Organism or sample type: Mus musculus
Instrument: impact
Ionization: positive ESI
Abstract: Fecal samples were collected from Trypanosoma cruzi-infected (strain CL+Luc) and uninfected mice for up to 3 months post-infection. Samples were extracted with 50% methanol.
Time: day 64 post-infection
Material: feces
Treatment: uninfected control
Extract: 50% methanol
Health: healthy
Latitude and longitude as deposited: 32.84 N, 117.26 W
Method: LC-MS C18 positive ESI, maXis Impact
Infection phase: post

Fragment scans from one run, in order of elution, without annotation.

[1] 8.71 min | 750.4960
> 60 %: 750.495
5–25 %: 117.095, 175.137, 747.484, 747.819, 748.151
≤ 5 %: 87.049, 99.086, 103.043, 115.080, 157.108, 157.126, 161.086, 186.127, 233.179, 255.160, 313.203, 331.210, 371.240, 375.200, 389.251, 433.240, 447.295, 491.287, 505.334, 549.326, 550.328, 563.373, 607.365, 621.415, 665.410, 721.491, 723.450, 724.452, 748.493, 748.824

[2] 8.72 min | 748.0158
> 60 %: 117.096, 744.848, 745.185, 745.517
25–60 %: 99.085, 103.044, 157.127, 161.083, 175.138, 389.252, 447.296, 491.283, 505.339, 549.328, 665.416, 745.851
5–25 %: 108.090, 115.080, 144.080, 157.108, 179.102, 186.128, 215.150, 233.176, 255.160, 313.201, 331.210, 375.202, 433.239, 563.372, 607.368, 721.495, 723.445, 744.496, 745.005, 746.180

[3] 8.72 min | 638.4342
> 60 %: 117.095, 133.091, 389.252, 447.296, 563.380
25–60 %: 81.038, 89.065, 99.088, 157.128, 175.136, 177.117, 313.202, 331.209, 463.286, 491.320, 505.339, 539.303, 635.741
5–25 %: 87.051, 233.175, 390.261, 455.273, 597.341, 635.074, 635.905, 636.417

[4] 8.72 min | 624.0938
> 60 %: 117.097, 622.024
25–60 %: 89.066, 133.091, 175.135, 177.115, 233.178, 447.290, 505.334, 621.402
5–25 %: 87.050, 99.086, 115.080, 157.127, 313.203, 333.190, 389.249, 391.237, 419.271, 521.335, 563.379, 565.357, 581.350, 595.371, 620.737, 621.070, 621.741, 622.422

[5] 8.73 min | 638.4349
> 60 %: 117.096, 133.091, 233.178, 389.255, 447.296, 505.335
25–60 %: 87.050, 89.065, 99.086, 115.083, 144.080, 157.126, 166.098, 175.139, 177.118, 188.110, 313.199, 331.211, 371.246, 429.281, 433.281, 448.299, 481.273, 506.351, 513.321, 539.299, 563.381, 564.377, 571.353, 597.345, 621.412, 635.083, 635.415, 635.740

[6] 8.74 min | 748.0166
> 60 %: 744.846, 745.181, 745.518
25–60 %: 117.095, 175.138, 233.178, 389.255, 744.508, 745.844
5–25 %: 99.084, 103.044, 115.080, 157.126, 177.119, 186.128, 219.128, 313.203, 331.210, 371.246, 375.201, 433.240, 447.298, 448.299, 491.281, 492.285, 505.334, 549.324, 563.375, 607.373, 608.369, 665.416, 723.459, 744.004, 744.999, 745.774, 746.184

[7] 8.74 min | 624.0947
> 60 %: 117.095, 622.033
25–60 %: 89.065, 115.079, 133.091, 175.137, 389.252, 447.293, 505.334, 621.423
5–25 %: 87.050, 99.084, 157.126, 166.093, 177.115, 233.181, 313.199, 331.204, 377.218, 405.245, 419.267, 487.322, 491.310, 521.331, 535.348, 549.349, 563.378, 607.391, 611.362, 620.749, 621.070, 622.426

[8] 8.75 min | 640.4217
> 60 %: 640.420
5–25 %: 115.081, 117.095, 175.137, 331.210, 389.253, 447.295, 481.262, 505.338, 563.377, 621.419, 637.429, 637.677
≤ 5 %: 87.049, 89.066, 99.085, 133.091, 157.108, 233.178, 371.240, 397.235, 448.300, 455.275, 455.776, 513.826, 539.305, 597.353, 598.350, 600.380, 622.425, 638.172, 638.711, 638.746

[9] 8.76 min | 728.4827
> 60 %: 728.482
5–25 %: 117.096
≤ 5 %: 81.037, 89.064, 99.084, 108.090, 115.079, 117.059, 133.089, 157.108, 157.127, 175.100, 175.138, 177.119, 186.125, 233.178, 313.201, 331.164, 331.211, 371.245, 389.251, 429.276, 447.257, 447.291, 448.265, 505.296, 505.335, 506.333, 563.347, 564.349, 621.381, 679.430, 680.447, 699.477, 699.978, 703.797

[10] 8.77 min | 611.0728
> 60 %: 611.070
5–25 %: 117.096, 175.136, 389.250, 447.296, 505.333, 563.378, 608.385
≤ 5 %: 115.081, 133.089, 166.094, 233.178, 313.201, 331.208, 371.239, 382.226, 390.260, 393.209, 405.249, 440.272, 448.300, 451.250, 469.291, 476.287, 527.319, 556.368, 567.334, 608.042, 609.036, 609.385

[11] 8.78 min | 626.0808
> 60 %: 626.078
5–25 %: 117.096, 133.091, 144.082, 166.093, 175.138, 177.115, 233.175, 313.200, 331.211, 371.243, 375.220, 389.255, 404.241, 433.267, 437.237, 447.294, 448.299, 462.779, 491.308, 495.283, 505.335, 506.339, 520.324, 553.319, 563.377, 607.396, 611.359, 621.422
≤ 5 %: 429.290, 462.279, 520.826, 549.345, 578.369

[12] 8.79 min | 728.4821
> 60 %: 728.481
5–25 %: 117.096, 447.292
≤ 5 %: 87.049, 99.085, 108.090, 115.080, 117.059, 133.089, 157.108, 175.136, 186.110, 186.128, 233.178, 273.191, 313.202, 331.184, 331.210, 389.216, 389.252, 390.257, 429.290, 447.257, 448.267, 487.320, 505.305, 505.337, 563.347, 564.355, 621.381, 679.427, 680.429, 699.478, 699.982, 700.481, 703.795

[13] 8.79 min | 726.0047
> 60 %: 117.096, 175.136
25–60 %: 115.080, 117.059, 157.126, 233.178, 389.221, 389.254, 447.262, 447.291, 505.306, 563.344, 621.384, 679.430, 699.473
5–25 %: 87.049, 99.084, 108.090, 133.091, 157.109, 175.101, 186.126, 313.203, 331.179, 331.208, 371.206, 371.242, 506.303, 622.378, 699.979, 703.465, 703.786, 704.125, 722.483, 722.993, 723.134

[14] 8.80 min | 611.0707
> 60 %: 611.070
5–25 %: 117.095, 313.201, 331.211, 389.252, 393.211, 447.293, 469.298, 498.312, 505.333, 563.375, 567.338
≤ 5 %: 87.048, 133.089, 144.079, 157.125, 175.137, 233.176, 353.206, 371.240, 411.248, 440.266, 440.771, 451.255, 469.794, 506.338, 509.293, 527.336, 556.354, 564.382, 585.369, 608.385

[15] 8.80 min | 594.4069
> 60 %: 117.097, 175.138, 389.251, 447.292
25–60 %: 115.079, 133.090, 157.126, 233.178, 331.208, 505.329, 506.348, 523.304, 563.369, 581.353, 591.722, 592.058
5–25 %: 87.050, 89.067, 157.107, 177.114, 313.200, 349.186, 371.240, 390.250, 407.227, 418.258, 535.348, 591.046, 591.376, 592.382

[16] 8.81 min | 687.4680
> 60 %: 117.094, 133.091, 175.137
25–60 %: 87.050, 89.066, 99.085, 144.082, 157.127, 166.096, 177.116, 188.109, 349.185, 355.261, 363.201, 393.212, 440.270, 507.312, 521.333, 579.372, 629.428, 629.761, 653.410, 667.426, 681.445, 683.774, 684.107, 684.447, 684.774, 685.459
5–25 %: 115.079, 345.211, 433.276, 505.315, 567.342, 609.393, 684.955

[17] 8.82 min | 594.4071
> 60 %: 117.096, 389.254, 447.289, 505.335
25–60 %: 89.065, 99.087, 133.091, 175.136, 177.117, 313.200, 349.184, 407.229, 563.372, 581.345, 591.376
5–25 %: 81.037, 87.049, 142.944, 157.126, 233.175, 255.158, 331.209, 371.245, 418.259, 448.302, 476.304, 487.326, 561.359, 591.039

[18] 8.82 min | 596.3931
> 60 %: 596.394
5–25 %: 117.096, 133.091, 175.138, 177.118, 331.213, 349.183, 371.244, 389.249, 418.253, 447.293, 505.334, 563.372, 581.353
≤ 5 %: 115.080, 157.127, 233.180, 273.173, 313.203, 360.215, 390.254, 465.270, 476.297, 476.804, 506.343, 523.310, 534.342, 564.384, 582.353, 593.378, 593.707, 594.046

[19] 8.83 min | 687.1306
> 60 %: 99.086, 117.095, 133.091, 175.137
25–60 %: 87.049, 89.065, 115.080, 144.079, 157.125, 166.094, 177.116, 221.141, 233.177, 371.243, 433.276, 449.270, 463.278, 505.337, 523.317, 621.422, 629.427, 629.758, 630.094, 667.423, 683.431, 683.781, 684.109, 684.434, 684.778, 684.947, 685.216, 685.454
5–25 %: 313.190, 333.188, 389.256, 653.415

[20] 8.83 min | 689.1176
> 60 %: 689.117
5–25 %: 87.048, 89.065, 115.080, 117.096, 133.091, 144.080, 157.127, 175.137, 177.116, 389.252, 447.294, 449.267, 491.315, 505.337, 563.372, 623.395, 629.418
≤ 5 %: 99.086, 166.094, 197.119, 349.183, 469.303, 477.303, 504.340, 595.377, 630.086, 637.416, 653.409, 681.442, 683.419, 686.094, 686.437, 687.083, 687.415

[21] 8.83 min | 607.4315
> 60 %: 117.096, 389.252, 447.294, 505.338, 605.392, 605.720
25–60 %: 87.050, 133.093, 175.137, 313.203, 371.239, 393.214, 448.296, 487.328, 509.292, 563.379, 581.706
5–25 %: 103.041, 115.080, 177.115, 233.182, 332.217, 429.279, 440.275, 556.351, 567.331, 581.381, 582.057

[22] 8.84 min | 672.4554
> 60 %: 670.458
5–25 %: 89.066, 117.096, 133.091, 175.137, 669.100, 669.443, 669.774, 669.951
≤ 5 %: 87.050, 99.085, 115.080, 144.081, 157.127, 377.216, 389.252, 405.248, 419.261, 447.295, 449.278, 593.392

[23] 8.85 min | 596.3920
> 60 %: 596.394
5–25 %: 117.095, 175.136, 313.200, 349.187, 389.252, 447.292, 476.295, 505.332, 563.378, 581.352
≤ 5 %: 81.037, 87.051, 133.091, 142.943, 144.081, 157.132, 233.179, 331.210, 371.245, 407.226, 418.258, 448.293, 465.273, 506.328, 523.310, 564.375, 582.354, 593.376

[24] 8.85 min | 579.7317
> 60 %: 117.096, 175.138, 313.204, 389.252, 447.298, 505.337, 537.326
25–60 %: 81.037, 87.050, 133.090, 157.124, 197.116, 233.181, 299.143, 305.160, 331.213, 363.201, 371.244, 396.245, 421.240, 425.261, 448.297, 454.290, 479.288, 545.362, 563.377, 576.714, 577.036, 577.356

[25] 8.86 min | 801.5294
> 60 %: 801.529
5–25 %: 117.095, 389.255, 447.293
≤ 5 %: 99.086, 103.045, 108.091, 115.080, 147.070, 157.106, 157.127, 172.096, 175.136, 186.128, 215.150, 233.177, 313.200, 331.213, 361.184, 371.243, 419.227, 448.293, 477.268, 505.336, 535.311, 563.377, 593.352, 594.356, 621.421, 651.394, 652.394, 709.438, 710.437, 767.479, 768.484, 795.544

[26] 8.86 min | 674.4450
> 60 %: 670.959, 674.444
25–60 %: 671.461
5–25 %: 99.085, 115.080, 117.096, 133.090, 144.082, 175.139, 177.118, 389.253, 505.331, 670.453, 671.961, 672.408, 672.463
≤ 5 %: 89.065, 233.175, 349.190, 447.295, 449.270, 491.320, 565.357, 579.374, 593.383, 614.751, 615.081, 621.421, 641.441, 651.440, 669.398, 672.743

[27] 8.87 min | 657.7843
> 60 %: 117.097, 133.091
25–60 %: 87.048, 89.065, 99.086, 115.080, 157.126, 175.137, 177.116, 233.178, 319.175, 331.208, 389.251, 405.248, 419.266, 447.293, 449.271, 505.337, 535.348, 600.068, 654.428, 654.760, 655.088, 655.436
5–25 %: 291.218, 477.306, 563.377, 565.353, 579.369, 609.391, 623.399, 637.413

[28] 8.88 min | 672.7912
> 60 %: 670.457, 670.960
5–25 %: 117.095, 133.090, 157.125, 175.136, 177.117, 389.252, 447.297, 505.339, 563.378, 669.443, 669.765, 669.952
≤ 5 %: 89.065, 99.086, 115.081, 188.105, 233.178, 331.210, 433.282, 477.292, 506.346, 525.292, 579.380, 583.332, 615.083, 621.418, 623.399, 651.428, 669.101, 670.120, 670.717

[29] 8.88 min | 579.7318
> 60 %: 117.096, 175.137, 299.141, 389.256, 447.292, 505.339
25–60 %: 87.049, 99.086, 115.080, 133.091, 144.083, 233.179, 305.162, 313.199, 331.217, 363.201, 421.237, 429.285, 448.305, 479.286, 537.327, 541.354, 545.365, 563.383, 564.380, 576.373
5–25 %: 103.043, 173.102, 396.250, 425.262, 454.278

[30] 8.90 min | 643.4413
> 60 %: 89.066, 117.095, 133.091, 175.135, 177.117, 447.293, 640.413
25–60 %: 87.049, 99.086, 115.079, 157.126, 233.177, 313.205, 319.178, 377.219, 388.241, 389.256, 403.252, 419.263, 463.290, 477.301, 505.333, 521.329, 535.339, 551.342, 563.373, 579.374, 593.392, 609.379, 621.420, 623.391, 640.077, 641.096, 641.432

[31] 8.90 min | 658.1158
> 60 %: 117.096, 133.090, 175.137, 389.250, 447.291, 505.333
25–60 %: 87.050, 89.064, 99.084, 115.081, 144.081, 166.094, 177.116, 305.160, 313.203, 371.244, 405.248, 433.276, 484.300, 491.324, 563.377, 564.378, 571.345, 595.368, 621.425, 654.756, 655.397
5–25 %: 157.126, 291.223, 375.230, 393.211, 477.311, 513.319, 549.363, 607.397, 623.394

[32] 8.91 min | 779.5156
> 60 %: 779.517
5–25 %: 117.096, 175.137, 447.290
≤ 5 %: 87.049, 99.085, 103.045, 115.079, 157.108, 157.125, 161.086, 186.129, 215.149, 233.178, 244.169, 313.197, 331.212, 375.201, 389.253, 390.256, 433.244, 448.296, 491.282, 505.336, 549.323, 563.371, 607.368, 621.422, 665.409, 666.409, 679.458, 723.455, 724.452, 737.497, 753.164, 776.495

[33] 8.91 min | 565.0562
> 60 %: 175.136, 389.254, 447.295, 505.337, 563.374
25–60 %: 89.065, 117.094, 282.281, 313.202, 331.211, 390.251, 409.265, 432.770, 435.254, 445.280, 448.293, 461.281, 545.369, 551.338, 562.359
5–25 %: 151.091, 322.871, 377.212, 493.303, 562.023

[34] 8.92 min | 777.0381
> 60 %: 117.095, 157.126, 175.136
25–60 %: 99.086, 108.091, 115.080, 186.128, 233.179, 291.217, 389.252, 433.245, 447.296, 491.280, 505.331, 549.327, 563.381, 607.367, 665.407, 723.452, 737.506, 773.529
5–25 %: 103.043, 177.120, 179.101, 206.145, 244.170, 313.198, 371.238, 375.204, 489.325, 506.333, 621.417, 679.458, 724.456, 752.497, 774.038

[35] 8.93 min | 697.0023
> 60 %: 117.096, 175.136, 389.253, 447.294, 505.338
25–60 %: 157.109, 157.128, 186.129, 233.178, 331.211, 563.375, 621.422, 679.460
5–25 %: 81.037, 99.085, 108.091, 115.080, 133.091, 177.121, 215.147, 244.170, 291.217, 313.201, 371.243, 390.257, 429.285, 448.297, 503.324, 506.338, 564.385, 622.421, 674.444, 674.772, 680.463, 693.786, 694.123

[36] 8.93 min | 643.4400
> 60 %: 117.095, 133.090, 389.255
25–60 %: 87.051, 89.065, 115.079, 157.126, 175.137, 177.115, 233.180, 371.244, 375.226, 433.265, 437.243, 447.296, 491.313, 495.278, 505.331, 553.321, 563.378, 609.380, 611.357, 621.418, 640.419
5–25 %: 99.086, 349.183, 377.217, 448.296, 565.360, 607.396, 622.424

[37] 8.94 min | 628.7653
> 60 %: 117.096, 175.136
25–60 %: 89.065, 99.085, 115.079, 133.089, 144.082, 177.116, 389.251, 393.211, 447.292, 505.332, 563.379, 621.420, 625.404, 625.744, 626.080
5–25 %: 87.049, 233.179, 331.109, 331.213, 391.227, 449.282, 463.282, 477.313, 491.317, 535.343, 567.344, 579.374, 581.343, 626.690

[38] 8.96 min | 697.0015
> 60 %: 117.095, 175.137, 389.253, 447.296, 505.336, 563.378, 693.460, 693.790
25–60 %: 115.080, 157.108, 157.126, 186.128, 233.177, 313.203, 331.213, 564.385, 621.422, 679.464, 694.126, 694.465
5–25 %: 81.037, 87.049, 99.085, 108.090, 133.091, 137.113, 291.223, 390.256, 445.279, 448.298, 503.319, 506.339, 561.373, 622.427, 680.459, 694.790

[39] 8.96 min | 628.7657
> 60 %: 117.096, 175.137, 389.252, 447.292
25–60 %: 87.050, 89.064, 115.079, 133.090, 144.083, 157.126, 177.117, 233.178, 331.210, 349.185, 382.226, 393.211, 448.297, 469.289, 505.335, 563.374, 567.329, 621.425, 625.380, 625.742
5–25 %: 99.085, 313.199, 411.249, 440.270, 451.252, 491.313, 509.297, 556.356

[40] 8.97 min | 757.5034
> 60 %: 757.504
5–25 %: 117.096, 175.137, 447.292, 505.336
≤ 5 %: 99.086, 115.081, 117.059, 157.108, 157.125, 175.100, 186.126, 215.148, 233.177, 234.181, 255.162, 313.204, 331.207, 371.243, 389.218, 389.251, 409.269, 448.296, 467.318, 487.326, 506.305, 525.350, 563.376, 621.400, 622.389, 679.435, 680.425, 728.505, 729.005, 737.482, 738.471
